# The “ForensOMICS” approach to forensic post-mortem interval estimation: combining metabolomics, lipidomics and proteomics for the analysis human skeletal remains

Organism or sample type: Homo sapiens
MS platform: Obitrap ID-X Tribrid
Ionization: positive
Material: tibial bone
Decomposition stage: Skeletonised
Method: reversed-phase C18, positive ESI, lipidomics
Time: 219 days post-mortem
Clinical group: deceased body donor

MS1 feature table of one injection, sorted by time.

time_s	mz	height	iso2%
578	844.665	1.8e5	-
578	930.773	1.7e5	-
579	725.550	6.4e5	-
579	837.680	3.6e5	-
579	753.580	3.2e5	-
579	572.933	2.0e5	-
579	602.586	3.5e5	-
579	810.680	2.6e5	-
581	596.597	7.9e5	-
581	772.272	3.8e5	-
581	773.273	3.2e5	-
581	850.672	3.1e5	-
581	525.042	1.8e5	-
581	960.820	1.6e5	-
582	773.684	1.7e5	-
582	800.560	5.1e5	-
582	492.456	4.3e5	-
582	864.684	4.3e5	-
582	891.742	3.5e5	-
582	597.600	3.3e5	-
582	513.523	3.1e5	-
582	801.616	2.8e5	-
582	885.706	2.7e5	-
582	666.466	2.6e5	-
582	487.361	2.4e5	-
582	765.686	2.4e5	-
582	598.488	2.2e5	-
582	511.439	2.0e5	-
582	709.612	2.0e5	-
582	530.550	1.9e5	-
582	811.683	1.8e5	-
583	836.653	4.7e5	-
583	936.805	2.4e5	-
583	539.718	1.9e5	-
585	605.597	1.7e5	-
585	871.571	7.3e5	17
585	696.592	2.5e5	-
585	679.565	2.0e5	-
585	701.550	1.9e5	-
585	818.736	1.8e5	-
586	838.711	4.3e5	-
586	589.602	3.9e5	-
586	492.363	2.4e5	-
587	569.435	4.9e5	-
587	641.777	2.2e5	-
588	564.071	2.6e5	-
588	632.612	2.4e5	-
588	695.510	1.9e5	-
588	509.698	1.8e5	-
589	725.550	3.2e5	-
589	621.607	2.2e5	-
589	698.608	7.0e5	17
589	703.565	4.0e5	-
589	834.678	2.6e5	-
589	734.552	1.6e5	-
590	749.546	7.9e5	19
590	828.757	3.3e5	-
590	771.602	2.4e5	-
590	369.352	2.0e5	-
590	755.662	1.6e5	-
590	1118.818	1.6e5	-
591	723.628	7.1e5	-
591	786.696	6.7e5	23
591	817.714	5.4e5	-
591	578.529	2.9e5	-
591	782.685	2.4e5	-
591	610.613	2.2e5	-
591	763.620	1.7e5	-
591	927.788	1.7e5	-
591	463.343	1.8e5	-
592	654.638	6.8e5	-
592	378.330	2.0e5	-
592	507.561	6.5e5	-
592	692.663	2.1e5	-
592	822.716	2.0e5	-
592	935.288	1.8e5	-
592	801.061	1.7e5	-
593	749.604	3.3e5	-
593	774.690	2.0e5	-
594	934.287	1.7e5	-
594	936.287	1.8e5	-
595	835.619	3.0e5	-
595	750.607	1.9e5	-
595	878.639	7.7e5	-
595	778.546	7.4e5	-
595	696.649	6.8e5	-
595	666.642	6.5e5	-
595	866.096	5.4e5	-
595	532.384	5.4e5	-
595	634.613	4.2e5	-
595	713.008	4.1e5	-
595	595.471	3.2e5	-
595	704.541	3.1e5	-
595	642.112	3.0e5	-
595	1185.844	2.9e5	-
595	598.452	2.8e5	-
595	500.379	2.5e5	-
595	946.653	1.9e5	-
595	558.447	1.9e5	-
595	953.800	1.8e5	-
595	722.606	1.7e5	-
596	667.670	8.1e5	-
596	652.622	6.2e5	-
596	597.750	3.2e5	-
596	674.643	2.9e5	-
596	859.101	2.1e5	-
596	964.711	5.1e5	-
596	642.842	5.0e5	-
596	652.124	4.6e5	-
596	653.139	2.1e5	-
596	552.483	1.8e5	-
597	995.813	7.3e5	-
597	842.705	6.7e5	-
597	880.613	4.3e5	-
597	1169.851	4.1e5	-
597	887.608	3.8e5	-
597	719.574	3.6e5	-
597	922.665	3.4e5	-
597	632.434	2.6e5	-
597	968.163	2.5e5	-
597	467.414	2.5e5	-
597	804.564	2.4e5	-
597	514.422	2.1e5	-
597	880.112	8.2e5	-
597	734.520	7.8e5	-
597	843.582	7.8e5	-
597	628.462	7.0e5	-
597	533.717	7.0e5	-
597	1124.821	6.9e5	-
597	464.373	6.9e5	-
597	607.429	6.8e5	-
597	768.669	6.6e5	-
597	771.050	6.1e5	-
597	901.623	5.2e5	-
597	865.594	5.1e5	-
597	648.379	4.9e5	-
597	425.367	4.8e5	-
597	1052.764	4.7e5	-
597	728.588	4.5e5	-
597	1184.843	4.5e5	-
597	1140.815	4.2e5	-
597	482.369	4.1e5	-
597	754.690	3.8e5	-
597	637.602	3.7e5	-
597	643.830	3.6e5	-
597	945.650	3.5e5	-
597	828.720	3.5e5	-
597	673.528	3.4e5	-
597	453.398	3.4e5	-
597	590.387	3.3e5	-
597	665.795	3.2e5	-
597	779.047	3.1e5	-
597	558.416	3.1e5	-
597	877.662	3.1e5	-
597	805.570	2.9e5	-
597	621.439	2.4e5	-
597	696.592	2.2e5	-
597	646.499	2.1e5	-
598	568.401	7.2e5	-
598	822.071	6.8e5	-
598	553.724	4.9e5	-
598	993.748	4.8e5	-
598	524.374	4.7e5	-
598	583.409	4.5e5	-
598	636.780	4.5e5	-
598	923.636	3.8e5	-
598	921.689	2.9e5	-
598	509.698	2.9e5	-
598	761.545	2.9e5	-
598	638.607	2.9e5	-
598	686.503	2.7e5	-
598	910.123	2.7e5	-
598	484.411	2.4e5	-
598	627.435	2.4e5	-
598	525.043	2.2e5	-
598	394.316	1.9e5	-
598	559.591	3.9e5	-
598	593.087	3.4e5	-
598	906.771	3.4e5	-
598	612.760	3.1e5	-
598	444.332	2.2e5	-
598	508.457	2.2e5	-
598	641.778	2.1e5	-
599	610.614	3.1e5	-
599	710.517	2.6e5	-
599	796.700	5.5e5	-
600	526.394	7.4e5	-
600	769.673	6.8e5	-
600	990.175	6.7e5	-
600	690.996	6.3e5	-
600	578.413	6.0e5	-
600	844.585	5.6e5	-
600	651.120	5.5e5	-
600	924.138	4.8e5	-
600	794.685	4.3e5	-
600	469.862	2.0e5	-
600	790.550	2.0e5	-
600	583.743	1.9e5	-
601	539.050	6.4e5	-
601	934.802	4.8e5	-
